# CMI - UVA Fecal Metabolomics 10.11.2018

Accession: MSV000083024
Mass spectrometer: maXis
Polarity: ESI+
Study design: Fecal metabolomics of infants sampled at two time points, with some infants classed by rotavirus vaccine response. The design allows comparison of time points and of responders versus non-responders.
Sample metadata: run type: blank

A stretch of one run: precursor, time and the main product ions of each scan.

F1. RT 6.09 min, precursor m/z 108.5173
   peak_mz  abundance
   87.0038        999
   96.0090        568
   86.0058        250
   77.9975        136
  105.0118         59
   90.9013         58
  106.0126         52
   76.9996         50
   85.0048         50
   82.9959         47
   85.0211         45
   86.0946         43
   91.0074         43
  105.0406         43

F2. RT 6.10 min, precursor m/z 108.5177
   peak_mz  abundance
   87.0039        999
   96.0085        939
   77.9977        159
  105.0150        151
   86.0065        138
  105.0359         89
   85.0222         51
   99.0138         51
   88.0279         50
   90.9472         47
   88.0042         40
  101.0301         27
   90.8813         18

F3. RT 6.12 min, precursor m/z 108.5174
   peak_mz  abundance
   87.0035        999
   96.0093        962
  105.0154        153
   77.9994        118
   82.9949        105
   88.0060         55
   97.0102         49
  103.8550         49
   86.0027         46
   89.9311         41
  104.0173         32

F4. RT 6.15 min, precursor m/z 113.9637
   peak_mz  abundance
  113.9629        999
   90.9998        312
   90.9484        219
   99.0055        189
  108.9614        144
   81.9959        127
  100.9460         77
   90.0022         67
  102.0105         63
  106.0150         63
   97.0599         60
   99.9940         55
   87.9913         53
   90.8620         48

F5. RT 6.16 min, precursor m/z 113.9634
   peak_mz  abundance
  113.9636        999
   90.9477        382
   92.0012        178
   91.0020        120
  100.9436        109
   81.9968         94
  100.0258         90
  102.0041         84
   98.0069         80
  100.0050         73
  101.0050         67
   82.9935         65
   99.0072         65
   90.9312         63

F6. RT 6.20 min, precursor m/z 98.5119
   peak_mz  abundance
   96.0088        999
   87.0039        970
   86.0059        333
   88.0042        282
   97.0108        267
   78.0000        201
   79.0197        176
   88.9543         90
   89.9381         86
   93.9643         55
   88.0232         51
   90.9868         49
   83.0906         35
   85.0205         35

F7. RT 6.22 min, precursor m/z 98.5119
   peak_mz  abundance
   87.0038        999
   96.0080        286
   97.0111        268
   88.0039        155
   94.0270        133
   86.0065         63

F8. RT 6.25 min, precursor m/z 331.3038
   peak_mz  abundance
  149.0620        999
   77.0048        350
  105.0317        293
  313.2961        244
  329.2717        192
  117.0749        132
  154.0391        132
  157.0183        123
  269.1210        115
   95.0191        109
   99.0646        109
  135.0871        106
  329.1552        106
  240.2598        100

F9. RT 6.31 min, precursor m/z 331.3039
   peak_mz  abundance
  149.0600        999
  313.2922        234
  121.0664        146
  105.0336        123
  150.0636        114
   99.0617        103
   79.0009        101
   89.0051         94
  331.3012         90
  329.2071         85
  107.0613         83
   75.0249         81
  235.2143         81
  213.0733         79

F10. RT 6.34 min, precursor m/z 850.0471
   peak_mz  abundance
  808.0049        999
  809.0161        163
  165.9412        139
  850.0384        136
  227.9259        131
  807.9081        101
  654.1206         98
  646.9003         89
  183.9496         79
  368.2978         79
  525.9683         79
  234.9584         77
  297.9362         74
  202.9622         72

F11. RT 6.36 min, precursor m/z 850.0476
   peak_mz  abundance
  807.9998        999
  808.9944        204
  675.9805        116
  228.9132        111
  227.9200         90
  655.9807         82
  165.9451         78
  629.2623         78
  245.9338         72
  343.1133         72
  164.9574         70
  807.9343         69
  441.9941         67
  306.9965         65

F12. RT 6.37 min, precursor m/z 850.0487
   peak_mz  abundance
  808.0034        999
  808.9983        281
  850.0571        162
  247.9296         92
  228.9140         89
  245.9322         71
  243.9411         69
  226.9170         59
  212.9189         58
  299.9362         57
  543.9660         56
  166.0274         55
  183.9567         54
  255.9542         54

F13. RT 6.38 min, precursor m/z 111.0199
   peak_mz  abundance
   97.0086        999
   88.0035        879
   87.0036        805
   96.0086        494
   98.0072        224
  106.0138        191
   99.0111        190
  100.0121        154
   88.0240        152
   89.0008        148
   78.9985        126
   83.9975        126
  107.0128        111
   99.9473        105

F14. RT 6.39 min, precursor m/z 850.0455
   peak_mz  abundance
  808.0012        999
  245.9375        187
  808.9988        154
  543.9708        137
  675.9911        129
  319.9304         89
  563.9643         81
  227.9336         71
  249.9054         64
  348.9168         64
  228.9024         62
  774.0459         62
  133.9821         61
  693.9838         59

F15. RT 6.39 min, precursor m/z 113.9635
   peak_mz  abundance
  113.9622        999
   90.9486        469
  111.0174        306
   81.9947        248
  100.0042        170
  111.9936        155
  106.0121        139
   91.0008        132
   99.0051        108
  108.0089         97

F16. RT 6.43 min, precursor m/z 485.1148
   peak_mz  abundance
  485.1211        999
  225.0459        239
  226.0494        183
  357.2332        183
  227.0442        149
  269.9957        138
  195.0460        135
  123.0447        130
   97.0639        128
  227.0165        128
  320.2447        125
  270.9806        114
  267.1313        109
  394.2319        109

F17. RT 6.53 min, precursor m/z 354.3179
   peak_mz  abundance
  113.0774        999
   77.0038        787
  285.0167        518
  332.3027        503
  120.9938        489
   95.0153        474
  313.2923        452
  333.2974        438
  331.3069        430
  104.9855        379
  221.1528        343
  117.0744        335
  315.3020        314
  331.2878        292

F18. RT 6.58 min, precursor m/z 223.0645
   peak_mz  abundance
  207.0332        999
  223.0631        653
  191.0010        507
  209.0090        384
  132.0428        353
  161.1147        346
  164.0786        338
  200.9624        338
  130.9465        323
  163.0284        323
  159.9462        307
  198.9588        292
  138.0078        284
  178.1233        284

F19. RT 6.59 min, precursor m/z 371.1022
   peak_mz  abundance
  331.3033        999
   77.0038        400
  285.0086        350
   95.0162        268
  313.2916        221
  117.0717        195
  116.9661        163
  355.0755        160
  250.9701        158
  369.3985        145
  100.9764        139
  178.9857        137
  167.0212        134
  192.0009        124

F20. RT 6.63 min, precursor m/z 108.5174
   peak_mz  abundance
   87.0040        999
   96.0104        489
   77.9981        252
  106.0149        102
   86.0061         88
   99.9501         67
   97.0093         60
   77.0011         56
   99.0078         56
   98.0135         55
   82.9953         46
   95.0094         39
  104.0157         25

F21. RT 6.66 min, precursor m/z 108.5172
   peak_mz  abundance
   87.0046        999
   96.0086        542
   97.0090        233
   77.9974        222
  105.0139        151
   82.9945         79
  106.0305         58
   80.9403         46
   90.9036         40
   95.0091         39
   86.0030         33
   90.9482         33

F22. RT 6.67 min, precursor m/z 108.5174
   peak_mz  abundance
   87.0048        999
   96.0090        862
   77.9982        239
   86.0047        162
   82.9955        156
   99.0134         93
   88.0042         89
   98.0132         89
  106.0297         73
   85.0058         67
   95.0104         58
   97.0143         57
   88.0670         52
   90.9899         47

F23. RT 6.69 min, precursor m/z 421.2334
   peak_mz  abundance
  421.2372        999
  362.1712        123
  141.0936         92
  273.0710         90
  321.1458         87
   92.0270         83
   97.9668         83
  113.0612         81
  319.1390         81
  340.1841         81
   85.0260         79
  230.9049         77
  419.3115         75
  383.7492         71

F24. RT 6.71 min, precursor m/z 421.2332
   peak_mz  abundance
  421.2276        999
  321.1507        389
  146.9841        293
  115.0768        148
  176.9440        136
  203.0369        131
  173.1288        128
  372.9366        113
  331.2047        110
  195.0339        105
  323.0755        105
  387.2599        105
  257.0978        102
  186.9561         93

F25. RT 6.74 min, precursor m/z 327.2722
   peak_mz  abundance
  327.2733        999
   77.0041        443
  131.0529        124
  221.1008        122
  197.0768        113
  115.0230        111
  105.0418        107
  150.9784         90
  167.1226         90
  125.1295         88
  117.0354         86
   95.0149         84
  310.1974         84
   95.0827         82

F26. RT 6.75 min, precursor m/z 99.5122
   peak_mz  abundance
   97.0092        999
   87.0038        656
   96.0098        591
   88.0053        358
   78.9985        332
   98.0060        235
   77.9984        112
   90.9530         98
   76.9362         68
   85.9402         63
   84.9941         57

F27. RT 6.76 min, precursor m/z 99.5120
   peak_mz  abundance
   97.0089        999
   96.0093        990
   87.0031        347
   88.0037        343
   77.9993        197
   98.0080        139
   89.0014        126
   82.9968        110
   94.9416         72
   75.9445         69
   83.9873         58

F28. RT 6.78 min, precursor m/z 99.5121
   peak_mz  abundance
   97.0093        999
   87.0036        589
   96.0080        431
   88.0048        319
   98.0063        160
   88.9994        139
   78.9965        137
   78.0003        106
   80.9731        106
   88.0235         93
   93.0006         63

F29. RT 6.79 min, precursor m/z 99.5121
   peak_mz  abundance
   97.0098        999
   87.0035        487
   88.0042        484
   96.0090        373
   78.9984        231
   83.9959        184
   98.0112        165
   89.0017        111
   94.0275        111
   88.0252         85
   97.9513         54

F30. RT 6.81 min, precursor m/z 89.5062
   peak_mz  abundance
   87.0058        999
   79.0182        360
   77.9971        162
   76.0192        157

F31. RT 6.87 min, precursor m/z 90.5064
   peak_mz  abundance
   87.0031        999
   79.0172        365
   77.0108        111
   77.9971        111
   85.0237        108
   81.0850         50
   88.0193         50
   87.0347         47

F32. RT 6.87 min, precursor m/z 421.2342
   peak_mz  abundance
  421.2375        999
  203.0244        265
  378.8558        183
  321.1494        180
  271.1134        151
  269.1379        134
  105.0325        124
  179.0684        121
  207.9977        121
  250.9534        115
  355.2542        115
  337.2098        111
  419.1832        111
  221.1339        105

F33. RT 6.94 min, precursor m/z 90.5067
   peak_mz  abundance
   87.0040        999
   88.0238        783
   76.0174        524
   85.0208        302
   79.0179        275
   87.0199        248
   78.9992        194
   88.0058        194

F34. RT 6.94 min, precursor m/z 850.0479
   peak_mz  abundance
  808.0002        999
  809.0027        289
  675.9757        221
  227.9260        131
  850.0523        127
  807.8762         82
  228.9128         77
  515.9212         73
  230.1535         65
  234.1441         61
  299.9235         61
  312.8575         60
  431.9348         59
  355.0648         55

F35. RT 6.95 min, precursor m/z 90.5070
   peak_mz  abundance
   87.0036        999
   88.0214        540
   85.0214        309
   77.9963        288
   88.0035        284
   87.9720        156
   89.0011        139
   79.9963        103

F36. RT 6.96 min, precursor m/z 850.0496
   peak_mz  abundance
  807.9983        999
  809.0040        175
  850.0578        173
  411.9497        131
  675.9982        129
  418.3654         90
  451.9537         87
  563.9490         87
  515.9214         86
  169.9578         84
  847.4597         80
  177.0133         75
  807.9260         75
  132.9939         73

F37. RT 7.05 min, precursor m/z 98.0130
   peak_mz  abundance
   88.0037        999
   87.0033        551
   78.9990        492
   96.0096        438
   98.0128        221
   95.0118        212
   86.0102        177
   96.1015        123

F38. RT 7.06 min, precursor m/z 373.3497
   peak_mz  abundance
  331.3024        999
  313.2933        412
   77.0049        402
   95.0149        364
  355.0751        179
   91.0562        166
  368.7900        141
  370.2863        106
  267.9969        102
  332.3093        102
  226.0408         99
   99.0603         93
  344.2741         93
   81.0716         91

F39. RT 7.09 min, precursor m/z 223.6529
   peak_mz  abundance
  221.1532        999
  212.1453        443
  203.1357        322
  116.9693        318
  152.9878        211
  143.9545        188
  170.1166        188
  155.9920        179
  140.9986        175
  188.1251        175
  222.0301        175
  147.0860        166
  185.1344        166
  200.9718        161

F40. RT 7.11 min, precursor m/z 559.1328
   peak_mz  abundance
  559.1331        999
  225.0422        229
  357.0628        227
  355.0660        117
  301.0759        110
  286.9999        108
  303.0222        104
  374.0989         94
  287.0167         93
  302.0737         91
  225.0102         87
  326.0363         87
  303.0982         85
  481.1464         85

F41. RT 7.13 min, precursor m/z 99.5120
   peak_mz  abundance
   97.0096        999
   88.0042        422
   87.0029        299
   96.0090        196
   98.0073         86
   89.0022         73
   96.1317         51
   78.9752         47
   79.9948         45
   76.0168         44
   78.9996         42
   82.9367         40
   94.9455         40
   94.0017         38

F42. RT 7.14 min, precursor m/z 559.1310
   peak_mz  abundance
  559.1338        999
  227.0431        155
   89.0593        150
  223.0673        140
  224.0666        124
  209.0135        109
  211.1130         88
  359.0516         88
  121.0326         86
  357.0869         81
  234.9474         80
  283.3338         80
  371.1074         78
  116.9328         77

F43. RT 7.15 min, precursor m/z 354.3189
   peak_mz  abundance
  331.3027        999
  313.2950        824
  131.0891        518
   75.0253        445
  117.0730        431
  314.3063        345
  147.0813        303
   99.0599        254
   95.0174        248
  332.3141        207
   77.0045        204
  184.9521        204
  354.3207        199
  296.2897        188

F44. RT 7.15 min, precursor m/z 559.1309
   peak_mz  abundance
  559.1338        999
  301.0653        228
  373.0927        212
  371.0958        200
  105.0330        181
  225.0522        174
  287.0041        164
  357.0635        136
  226.0462        121
  308.0046        117
  501.2081        109
  251.0341        102
  255.1395         97
  209.0152         93

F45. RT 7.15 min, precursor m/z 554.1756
   peak_mz  abundance
  225.0409        999
  355.0698        799
  223.0672        754
  207.0339        563
  281.0516        474
  266.9976        453
  265.0175        384
  285.0105        377
  299.0609        325
  537.0045        311
  356.0722        308
  224.0638        304
  297.0854        280
  371.1012        273

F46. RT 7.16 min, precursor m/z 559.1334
   peak_mz  abundance
  559.1326        999
  357.0692        140
  301.0665        112
  225.0403        103
  359.0741         99
  209.0309         96
  227.0405         88
  223.0624         86
  358.0683         83
  373.0967         74
  287.0191         69
  251.9585         64
  515.3714         63
  167.0654         58

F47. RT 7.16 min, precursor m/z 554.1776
   peak_mz  abundance
  223.0652        999
  355.0718        840
  371.0998        833
  225.0430        728
  299.0618        689
  226.0419        577
  207.0354        534
  285.0076        364
  356.0674        364
  209.0097        339
  266.9958        339
  372.0959        296
  115.9655        292
  117.9592        278

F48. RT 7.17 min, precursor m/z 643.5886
   peak_mz  abundance
  643.5873        999
  171.0133        779
  153.0017        487
  121.0147        369
  173.0127        286
  122.9938        241
  209.0825        201
  122.0119        183
  137.0067        152
  177.0528        152
  346.2067        152
  253.8894        143
  391.3195        143
  391.2632        140

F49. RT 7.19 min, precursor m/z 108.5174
   peak_mz  abundance
   87.0030        999
   96.0073        783
   88.0034        135
  107.0173        128
   88.1031        121
  105.9912        109
  105.0124        105
   82.9969         91
   77.9957         88
   97.0088         88
   97.0266         88
   95.0109         84
   98.0065         84
   89.8987         81

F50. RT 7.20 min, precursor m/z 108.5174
   peak_mz  abundance
   87.0035        999
   96.0090        606
   77.9983        223
   95.0098        131
  106.0136         90
   99.9461         88
   98.0124         83
   97.0057         63
   88.0027         60
   93.0204         44
   79.9979         43
   84.0015         41
  105.1064         40
  105.0139         26

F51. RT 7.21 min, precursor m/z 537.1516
   peak_mz  abundance
  225.0452        999
  355.0733        953
  299.0559        687
  285.0110        608
  368.2903        575
  266.9974        430
  223.0629        368
  359.2859        368
  226.0445        312
  356.0785        299
  373.1011        276
  369.2894        230
  372.1034        227
  350.2798        223

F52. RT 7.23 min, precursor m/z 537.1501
   peak_mz  abundance
  223.0654        999
  355.0694        909
  356.0677        756
  371.1028        598
  225.0439        588
  299.0655        461
  207.0306        442
  368.2897        366
  266.9991        337
  224.0672        296
  190.9996        275
  300.0634        253
  357.0744        251
  359.7894        208

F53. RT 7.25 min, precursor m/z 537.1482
   peak_mz  abundance
  225.0429        999
  355.0701        963
  371.1060        636
  299.0643        414
  224.0657        403
  356.0661        401
  285.0095        388
  223.0625        285
  207.0326        220
  190.9997        205
  267.0009        203
  368.2825        194
  209.0145        175
  301.0596        160

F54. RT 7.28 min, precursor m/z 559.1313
   peak_mz  abundance
  559.1328        999
  357.0693        106
  373.1002         69
  223.0656         55
  225.0494         55
  227.0419         49
  301.0666         36
  299.0654         32
  356.0703         31
  371.1010         30
  207.0323         30
  268.0012         27
  226.0415         26
  209.0179         25

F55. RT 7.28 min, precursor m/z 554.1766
   peak_mz  abundance
  225.0437        999
  355.0709        933
  223.0657        645
  371.1014        604
  299.0630        565
  207.0337        467
  356.0709        355
  267.0005        338
  226.0446        280
  372.1075        220
  285.0089        215
  209.0126        194
  191.0016        181
  281.0479        163

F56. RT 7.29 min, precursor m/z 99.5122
   peak_mz  abundance
   97.0098        999
   88.0036        976
   87.0042        239
   98.0032        231
   78.9978        199
   96.0100        162
   89.0022         87
   82.9984         61
   85.0210         60
   83.9957         56
   77.9982         51
   75.9229         43
   75.0315         38
   89.9507         31

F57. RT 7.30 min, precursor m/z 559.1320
   peak_mz  abundance
  559.1319        999
  357.0694        128
  227.0417         79
  223.0640         73
  373.0974         69
  225.0502         64
  299.0627         42
  301.0612         41
  358.0710         40
  228.0354         39
  355.0723         39
  207.0309         38
  209.0311         37
  209.0120         37

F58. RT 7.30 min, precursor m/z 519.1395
   peak_mz  abundance
  299.0607        999
  167.0574        388
  149.0469        331
  147.0639        169
  415.0325        159
  300.0644        137
  225.0543        126
  350.7759        126
  281.0422        109
   91.0559        107
  265.0243        107
  517.3729        103
  187.0860         91
  364.9568         91

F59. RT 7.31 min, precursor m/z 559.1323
   peak_mz  abundance
  559.1317        999
  225.0465        120
  357.0686        117
  373.1013         78
  226.0451         76
  355.0739         70
  301.0652         68
  223.0620         64
  227.0403         60
  285.0136         56
  210.0109         50
  207.0331         49
  224.0646         44
  267.9997         41

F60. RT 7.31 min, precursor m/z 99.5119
   peak_mz  abundance
   97.0092        999
   88.0047        789
   87.0045        297
   79.0007        257
   83.9960        146
   96.0090        132
   89.0022        120
   97.9359         93
   98.0060         86
   92.9482         68
